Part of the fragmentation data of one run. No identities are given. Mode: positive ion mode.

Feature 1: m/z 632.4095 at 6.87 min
355.2621	1.000;
465.2505	0.565;
447.2398	0.505;
356.2658	0.460;
373.2737	0.212;
448.2442	0.178;
431.2703	0.114;
374.2747	0.108;
429.2252	0.107;
337.2521	0.099;
466.2547	0.086;
483.2611	0.075;
320.2431	0.065;
245.1494	0.064

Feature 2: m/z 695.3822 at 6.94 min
355.2622	1.000;
356.2629	0.340;
481.0834	0.280;
500.2356	0.222;
373.2699	0.181;
506.7287	0.167;
136.0785	0.162;
157.0973	0.151;
491.2461	0.147;
555.3159	0.146;
242.1471	0.133;
275.1970	0.127;
458.7146	0.127;
202.1654	0.125

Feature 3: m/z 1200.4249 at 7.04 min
244.0919	1.000;
357.1391	0.817;
229.0818	0.660;
357.1753	0.645;
246.1081	0.579;
120.0800	0.441;
470.2235	0.417;
216.1012	0.313;
242.1478	0.242;
199.1092	0.238;
201.1221	0.226;
110.0720	0.223;
245.0939	0.212;
129.1038	0.206

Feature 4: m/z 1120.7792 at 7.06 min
244.0919	1.000;
120.0802	0.498;
357.1378	0.477;
229.0808	0.355;
571.2702	0.344;
357.1749	0.341;
136.0747	0.301;
246.1074	0.288;
470.2238	0.276;
319.1926	0.253;
227.1005	0.248;
216.0962	0.237;
709.3371	0.231;
581.2812	0.216

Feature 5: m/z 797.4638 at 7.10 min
423.3591	1.000;
441.3700	0.865;
141.0174	0.649;
129.1057	0.347;
247.2077	0.327;
424.3658	0.287;
442.3745	0.287;
217.1948	0.245;
366.3135	0.231;
355.2589	0.221;
373.2692	0.209;
159.0283	0.202;
405.3496	0.188;
725.3774	0.181

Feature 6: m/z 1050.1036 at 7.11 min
244.0916	1.000;
120.0806	0.540;
357.1378	0.498;
470.2240	0.421;
246.1068	0.388;
229.0833	0.376;
357.1795	0.359;
129.1000	0.333;
488.2018	0.318;
227.1043	0.311;
199.1064	0.269;
228.1322	0.258;
319.1946	0.258;
121.0839	0.243

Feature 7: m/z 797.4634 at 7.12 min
423.3580	1.000;
441.3679	0.739;
424.3651	0.598;
141.0156	0.591;
247.2091	0.478;
163.0599	0.385;
102.0520	0.344;
203.1767	0.315;
177.1635	0.296;
127.0417	0.287;
177.0393	0.276;
195.0750	0.272;
185.1305	0.261;
442.3656	0.261

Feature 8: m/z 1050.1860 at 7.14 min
244.0908	1.000;
120.0802	0.852;
357.1388	0.642;
357.1747	0.477;
136.0734	0.466;
709.3378	0.436;
227.1001	0.421;
104.0557	0.410;
343.1617	0.385;
133.0615	0.361;
229.0841	0.361;
470.2222	0.337;
184.0704	0.334;
528.2342	0.320

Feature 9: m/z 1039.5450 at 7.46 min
423.3588	1.000;
145.0501	0.403;
405.3463	0.309;
424.3637	0.262;
406.3593	0.245;
201.1618	0.171;
229.2013	0.168;
567.4012	0.163;
136.0755	0.159;
120.0795	0.137;
201.1240	0.137;
204.0871	0.135;
127.0421	0.128;
217.1973	0.128

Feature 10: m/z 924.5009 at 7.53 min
423.3599	1.000;
424.3640	0.356;
599.3926	0.347;
207.1732	0.331;
405.3510	0.308;
127.0407	0.283;
922.0096	0.245;
145.0486	0.229;
129.1026	0.173;
163.0582	0.171;
217.1937	0.171;
110.0726	0.168;
201.1574	0.167;
141.0179	0.164

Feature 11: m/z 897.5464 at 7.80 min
437.1924	1.000;
438.1967	0.164;
439.1930	0.115;
129.1019	0.068;
120.0818	0.066;
586.3289	0.053;
240.0887	0.044;
483.3392	0.041;
157.0607	0.040;
204.0798	0.040;
267.1051	0.039;
620.2949	0.038;
102.0655	0.037;
199.1768	0.037

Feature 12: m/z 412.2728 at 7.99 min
109.0988	1.000;
107.0902	0.994;
357.2773	0.880;
395.2254	0.772;
211.1423	0.734;
161.1319	0.722;
117.0697	0.677;
358.2846	0.646;
147.1151	0.633;
380.2952	0.500;
163.1433	0.487;
247.1721	0.456;
97.1036	0.449;
176.9166	0.443

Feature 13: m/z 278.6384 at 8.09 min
184.0736	1.000;
162.9469	0.723;
136.9323	0.689;
154.9418	0.386;
118.9210	0.380;
131.0041	0.378;
104.1067	0.371;
124.9972	0.371;
225.1312	0.348;
112.9894	0.324;
172.9549	0.322;
180.9570	0.282;
210.9659	0.281;
192.9567	0.277

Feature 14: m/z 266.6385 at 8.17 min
184.0724	1.000;
162.9463	0.700;
104.1069	0.588;
112.9908	0.558;
118.9203	0.444;
136.9312	0.408;
180.9559	0.368;
124.9992	0.325;
210.9671	0.302;
192.9565	0.258;
154.9410	0.237;
131.0020	0.222;
166.0630	0.179;
228.9785	0.170

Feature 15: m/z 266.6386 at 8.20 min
184.0729	1.000;
136.9322	0.948;
162.9466	0.775;
104.1077	0.564;
180.9567	0.453;
112.9908	0.389;
118.9203	0.386;
166.0647	0.288;
135.9232	0.259;
198.9713	0.234;
210.9672	0.184;
192.9556	0.179;
154.9435	0.170;
181.9654	0.161

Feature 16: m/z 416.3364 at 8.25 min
416.3344	1.000;
145.0504	0.299;
414.3107	0.185;
133.0670	0.177;
144.1053	0.154;
372.2616	0.145;
184.0753	0.140;
414.3747	0.133;
187.1516	0.131;
263.1570	0.126;
263.1003	0.121;
259.9962	0.119;
268.0417	0.117;
117.0707	0.115

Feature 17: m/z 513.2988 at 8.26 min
457.2311	1.000;
104.1071	0.182;
311.2570	0.158;
146.9815	0.135;
458.2400	0.060;
184.0734	0.058;
484.7697	0.038;
511.3224	0.035

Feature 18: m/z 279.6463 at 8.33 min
184.0730	1.000;
124.9995	0.598;
136.9311	0.526;
162.9460	0.499;
104.1062	0.319;
118.9210	0.288;
166.0618	0.285;
180.9589	0.276;
154.9407	0.275;
240.0987	0.236;
112.9905	0.166;
210.9675	0.136;
192.9564	0.133;
135.9227	0.129

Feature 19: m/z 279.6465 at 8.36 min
184.0729	1.000;
124.9991	0.490;
136.9299	0.451;
162.9466	0.431;
240.0991	0.359;
118.9207	0.318;
180.9570	0.275;
181.0238	0.264;
104.1073	0.219;
110.9764	0.193;
166.0604	0.172;
112.9921	0.136;
192.9587	0.134;
181.9670	0.119

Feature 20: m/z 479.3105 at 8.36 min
184.0727	1.000;
479.3137	0.394;
337.2727	0.269;
104.1076	0.230;
125.0002	0.116;
338.2776	0.080;
306.2784	0.054;
299.2553	0.053;
258.1054	0.048;
464.3141	0.047;
166.0623	0.043;
185.0782	0.036;
411.0178	0.035;
98.9847	0.033

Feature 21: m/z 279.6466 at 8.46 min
184.0733	1.000;
162.9464	0.456;
136.9304	0.447;
104.1072	0.394;
112.9913	0.345;
180.9568	0.330;
118.9197	0.287;
124.9993	0.278;
192.9571	0.160;
154.9405	0.155;
166.0614	0.152;
198.9673	0.151;
210.9683	0.147;
185.0745	0.094

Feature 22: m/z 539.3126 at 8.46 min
483.2476	1.000;
104.1071	0.305;
146.9819	0.163;
337.2720	0.156;
484.2502	0.108;
502.3272	0.096;
184.0724	0.071;
473.1972	0.063;
337.2044	0.052;
539.3102	0.046;
319.1944	0.038;
509.7769	0.038;
240.0966	0.034;
503.3308	0.032

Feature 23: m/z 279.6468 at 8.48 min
184.0724	1.000;
136.9306	0.545;
104.1075	0.478;
162.9465	0.439;
180.9565	0.422;
112.9907	0.373;
125.0002	0.317;
118.9209	0.275;
210.9672	0.246;
192.9570	0.233;
154.9415	0.230;
198.9676	0.195;
166.0625	0.144;
135.9233	0.128

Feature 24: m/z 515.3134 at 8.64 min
459.2486	1.000;
104.1078	0.375;
313.2734	0.226;
146.9820	0.146;
478.3286	0.115;
460.2504	0.078;
184.0731	0.064;
515.3124	0.054;
479.3304	0.043;
162.9467	0.040;
485.7754	0.035;
240.0995	0.033;
314.2758	0.032;
449.1979	0.031

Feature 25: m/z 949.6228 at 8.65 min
496.3401	1.000;
497.3425	0.234;
184.0735	0.189;
104.1073	0.094;
478.3284	0.054;
498.3447	0.039

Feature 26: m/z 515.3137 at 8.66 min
459.2488	1.000;
104.1078	0.449;
313.2731	0.232;
146.9817	0.161;
478.3286	0.134;
460.2501	0.082;
184.0733	0.071;
515.3123	0.064;
162.9460	0.049;
479.3314	0.038;
240.0991	0.038;
485.7765	0.036;
478.2592	0.034;
180.9566	0.033

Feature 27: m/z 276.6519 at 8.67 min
184.0725	1.000;
104.1065	0.541;
112.9913	0.453;
192.9561	0.409;
136.9311	0.390;
118.9176	0.384;
162.9448	0.359;
180.9573	0.322;
154.9400	0.278;
131.0015	0.221;
163.0124	0.221;
158.0413	0.177;
125.0002	0.156;
208.0004	0.132

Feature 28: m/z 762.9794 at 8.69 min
104.1076	1.000;
515.3132	0.411;
515.8128	0.279;
518.3204	0.246;
478.3296	0.229;
762.9814	0.223;
459.2480	0.223;
184.0734	0.162;
496.3391	0.141;
485.7751	0.120;
313.2736	0.080;
516.3141	0.067;
105.1102	0.062;
486.2787	0.057

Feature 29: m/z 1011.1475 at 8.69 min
518.3219	1.000;
104.1077	0.492;
459.2483	0.300;
519.3246	0.177;
1011.1469	0.136;
496.3394	0.103;
515.3120	0.091;
762.9808	0.083;
510.3558	0.073;
763.4810	0.068;
460.2514	0.053;
184.0733	0.040;
515.8145	0.039;
926.5269	0.037

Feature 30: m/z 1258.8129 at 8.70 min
104.1074	1.000;
1011.1476	0.736;
1010.6462	0.703;
518.3195	0.662;
1011.6481	0.392;
1013.6473	0.288;
496.3389	0.274;
1012.1517	0.246;
510.3548	0.232;
762.9797	0.231;
763.4822	0.216;
459.2483	0.195;
515.3134	0.193;
519.3251	0.179

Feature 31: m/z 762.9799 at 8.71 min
104.1074	1.000;
515.3118	0.344;
459.2479	0.308;
518.3193	0.245;
762.9791	0.222;
515.8141	0.200;
478.3297	0.164;
184.0726	0.162;
496.3381	0.116;
485.7762	0.083;
313.2728	0.078;
519.3259	0.060;
479.3293	0.060;
105.1105	0.059

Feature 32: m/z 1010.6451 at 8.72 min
518.3222	1.000;
104.1076	0.400;
459.2486	0.365;
519.3237	0.162;
496.3379	0.080;
1010.6481	0.076;
515.3127	0.060;
460.2532	0.057;
763.4824	0.055;
762.9818	0.052;
184.0728	0.042;
510.3554	0.042;
515.8152	0.031

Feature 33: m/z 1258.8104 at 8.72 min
518.3210	1.000;
104.1072	0.979;
1010.6415	0.520;
1011.1532	0.511;
1011.6499	0.438;
496.3380	0.432;
1013.6584	0.302;
510.3515	0.246;
762.9865	0.245;
519.3220	0.233;
515.3123	0.209;
763.4818	0.178;
1258.8246	0.177;
1012.1483	0.175

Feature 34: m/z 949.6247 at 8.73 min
496.3400	1.000;
497.3443	0.262;
184.0735	0.232;
104.1070	0.090;
498.3468	0.065;
478.3302	0.055;
479.3324	0.031

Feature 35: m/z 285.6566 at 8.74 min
184.0735	1.000;
136.9305	0.548;
112.9905	0.527;
162.9465	0.392;
118.9200	0.358;
104.1075	0.344;
192.9564	0.322;
180.9569	0.299;
154.9420	0.240;
210.9678	0.184;
124.9991	0.176;
163.9581	0.139;
240.0959	0.133;
181.9655	0.124

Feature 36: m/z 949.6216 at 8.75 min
496.3390	1.000;
497.3441	0.354;
184.0744	0.237;
104.1075	0.131;
478.3261	0.081;
498.3437	0.062;
518.3203	0.049

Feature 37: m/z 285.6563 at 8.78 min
184.0734	1.000;
136.9310	0.421;
162.9464	0.372;
180.9571	0.361;
104.1070	0.336;
125.0001	0.329;
112.9914	0.321;
118.9204	0.274;
198.9676	0.271;
154.9412	0.197;
166.0626	0.126;
192.9550	0.114;
228.9762	0.100;
246.0455	0.091

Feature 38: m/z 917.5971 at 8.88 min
480.3115	1.000;
339.2884	0.915;
438.2976	0.685;
462.2964	0.270;
481.3133	0.232;
340.2910	0.217;
482.3573	0.210;
439.2980	0.153;
266.2828	0.116;
284.2918	0.108;
104.1071	0.104;
155.0096	0.101;
463.3004	0.081;
419.2539	0.081

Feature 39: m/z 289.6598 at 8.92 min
184.0733	1.000;
124.9987	0.773;
104.1067	0.691;
162.9445	0.549;
237.9939	0.425;
136.9305	0.394;
112.9913	0.382;
256.0023	0.374;
170.9129	0.318;
192.9586	0.315;
166.0625	0.275;
196.9263	0.265;
135.9227	0.241;
226.0149	0.215

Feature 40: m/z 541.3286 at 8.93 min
485.2633	1.000;
104.1074	0.396;
339.2889	0.180;
146.9813	0.168;
504.3441	0.106;
486.2692	0.100;
184.0734	0.070;
541.3278	0.044;
340.2911	0.042;
475.2115	0.042;
505.3452	0.033;
511.7911	0.031

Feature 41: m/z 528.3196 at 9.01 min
104.1077	1.000;
471.2828	0.894;
184.0725	0.717;
473.2654	0.606;
478.3334	0.282;
185.0768	0.279;
327.2897	0.248;
504.3425	0.225;
313.2720	0.220;
240.0989	0.211;
339.2872	0.200;
105.1111	0.199;
475.2184	0.196;
528.3207	0.174

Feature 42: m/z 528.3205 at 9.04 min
471.2829	1.000;
104.1069	0.364;
473.2648	0.338;
472.2867	0.232;
146.9823	0.169;
184.0728	0.100;
478.3296	0.092;
528.3215	0.073;
240.0992	0.072;
327.2868	0.067;
136.9335	0.066;
185.0752	0.065;
339.2959	0.055;
459.2379	0.052

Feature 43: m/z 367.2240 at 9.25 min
365.2661	1.000;
105.0684	0.878;
91.0558	0.847;
146.1016	0.847;
121.0863	0.832;
184.0743	0.832;
212.9202	0.802;
324.3128	0.763;
347.2600	0.710;
208.9651	0.702;
214.1553	0.702;
136.9339	0.649;
275.1482	0.626;
134.1007	0.595

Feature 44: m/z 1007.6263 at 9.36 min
482.3232	1.000;
341.3050	0.877;
524.3687	0.490;
184.0737	0.354;
464.3131	0.242;
483.3265	0.229;
342.3083	0.194;
421.2688	0.156;
525.3723	0.151;
526.3110	0.085;
310.3079	0.081;
522.3538	0.054;
506.3573	0.049;
465.3146	0.047

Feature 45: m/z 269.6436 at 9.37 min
136.9303	1.000;
154.9413	0.451;
118.9213	0.313;
210.9700	0.202;
209.1045	0.190;
192.9565	0.187;
172.9500	0.183;
207.1192	0.118;
202.0975	0.116;
222.0970	0.111;
248.1361	0.109;
131.0711	0.106;
195.0612	0.106;
161.9723	0.104

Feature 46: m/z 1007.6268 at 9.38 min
524.3705	1.000;
525.3735	0.336;
184.0731	0.211;
482.3246	0.180;
341.3040	0.176;
104.1068	0.079;
483.3264	0.058;
526.3762	0.057;
464.3103	0.054;
506.3589	0.044;
342.3071	0.042

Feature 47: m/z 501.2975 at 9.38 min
461.2630	1.000;
341.3039	0.408;
477.2237	0.122;
443.2520	0.108;
459.2179	0.104;
195.0033	0.093;
462.2629	0.081;
308.9427	0.079;
342.3067	0.070;
381.2942	0.069;
120.9657	0.064;
192.9563	0.063;
210.9654	0.055;
460.2255	0.055

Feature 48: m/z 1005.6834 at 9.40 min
524.3710	1.000;
525.3725	0.289;
184.0732	0.174;
104.1071	0.091;
526.3753	0.058;
341.3041	0.049;
506.3586	0.048;
482.3222	0.042

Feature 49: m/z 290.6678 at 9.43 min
184.0768	1.000;
112.9922	0.921;
104.1065	0.681;
210.9670	0.657;
136.9304	0.652;
162.9470	0.472;
180.9544	0.375;
237.9865	0.356;
180.9088	0.330;
166.0628	0.314;
188.9200	0.277;
163.0192	0.272;
185.0715	0.272;
256.0016	0.261

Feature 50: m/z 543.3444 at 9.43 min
487.2787	1.000;
104.1075	0.389;
341.3038	0.196;
146.9817	0.172;
506.3586	0.101;
184.0724	0.084;
488.2826	0.079;
543.3420	0.076;
477.2284	0.054;
240.0986	0.037;
342.3052	0.034;
507.3616	0.031;
162.9466	0.031;
459.2183	0.031

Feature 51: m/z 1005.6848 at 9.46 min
524.3707	1.000;
525.3742	0.279;
184.0733	0.167;
104.1072	0.081;
341.3039	0.047;
526.3746	0.043;
546.3518	0.039;
506.3606	0.039;
482.3219	0.036

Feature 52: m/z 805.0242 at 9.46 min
104.1076	1.000;
546.3502	0.413;
524.3676	0.383;
184.0730	0.328;
487.2790	0.311;
543.3456	0.303;
543.8409	0.226;
805.0214	0.197;
341.3068	0.138;
506.3625	0.124;
525.3768	0.100;
547.3572	0.099;
488.2806	0.099;
514.3101	0.090

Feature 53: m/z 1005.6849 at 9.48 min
524.3710	1.000;
525.3738	0.330;
184.0734	0.190;
104.1068	0.120;
482.3215	0.069;
341.3048	0.068;
526.3756	0.057;
546.3559	0.054;
506.3563	0.052

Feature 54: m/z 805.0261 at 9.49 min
104.1072	1.000;
184.0726	0.837;
524.3721	0.640;
487.2804	0.611;
546.3561	0.592;
805.0289	0.465;
543.3448	0.385;
547.3564	0.280;
506.3571	0.269;
543.8442	0.268;
341.3043	0.196;
544.3503	0.163;
525.3769	0.154;
513.8173	0.131

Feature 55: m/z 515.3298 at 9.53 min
184.0726	1.000;
463.2474	0.537;
481.2559	0.524;
104.1059	0.412;
459.2467	0.346;
136.9301	0.323;
506.3569	0.299;
341.3046	0.262;
493.8043	0.238;
210.9651	0.208;
477.2305	0.201;
482.2769	0.183;
464.2544	0.153;
154.9410	0.142

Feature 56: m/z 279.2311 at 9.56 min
184.0733	1.000;
136.9308	0.991;
118.9206	0.279;
104.1091	0.264;
112.9917	0.258;
192.9523	0.234;
180.9554	0.227;
210.9677	0.218;
162.9492	0.209;
125.0001	0.205;
240.0267	0.170;
154.9415	0.147;
172.9547	0.143;
228.9797	0.141

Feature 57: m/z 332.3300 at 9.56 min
240.2662	1.000;
91.0539	0.984;
332.3306	0.851;
314.0194	0.582;
184.0700	0.446;
256.0174	0.415;
240.0977	0.351;
214.9399	0.338;
237.9921	0.308;
276.0289	0.292;
242.0025	0.282;
289.1397	0.251;
316.0251	0.249;
269.0318	0.231

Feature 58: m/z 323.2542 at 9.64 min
184.0725	1.000;
136.9297	0.894;
296.0575	0.321;
112.9927	0.234;
228.9789	0.230;
192.9554	0.223;
172.9473	0.221;
166.0643	0.208;
210.9670	0.206;
124.9993	0.200;
135.1205	0.192;
105.1053	0.162;
221.0599	0.162;
239.0445	0.160

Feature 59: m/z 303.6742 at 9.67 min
136.9303	1.000;
192.9572	0.959;
210.9664	0.727;
184.0735	0.655;
154.9414	0.618;
228.9805	0.474;
180.9538	0.402;
162.9465	0.355;
125.0002	0.339;
118.9210	0.324;
112.9917	0.298;
196.9282	0.199;
283.1597	0.199;
172.9530	0.183

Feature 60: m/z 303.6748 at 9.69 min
136.9301	1.000;
184.0735	0.951;
154.9411	0.521;
162.9461	0.416;
192.9554	0.394;
118.9180	0.386;
104.1075	0.352;
112.9926	0.305;
180.9580	0.284;
185.0781	0.250;
174.9447	0.198;
190.9570	0.192;
228.9759	0.174;
210.9681	0.157

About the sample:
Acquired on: maXis
Study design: Control mouse dataset with aqueous (A) and organic (B) extraction fractions of numbered samples, plus chow, stool, control and QC samples. Runs are triplicate injections of each sample.
Preparation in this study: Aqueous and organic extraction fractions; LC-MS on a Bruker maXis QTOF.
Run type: pooled QC
Dataset: Mouse dataset
Accession: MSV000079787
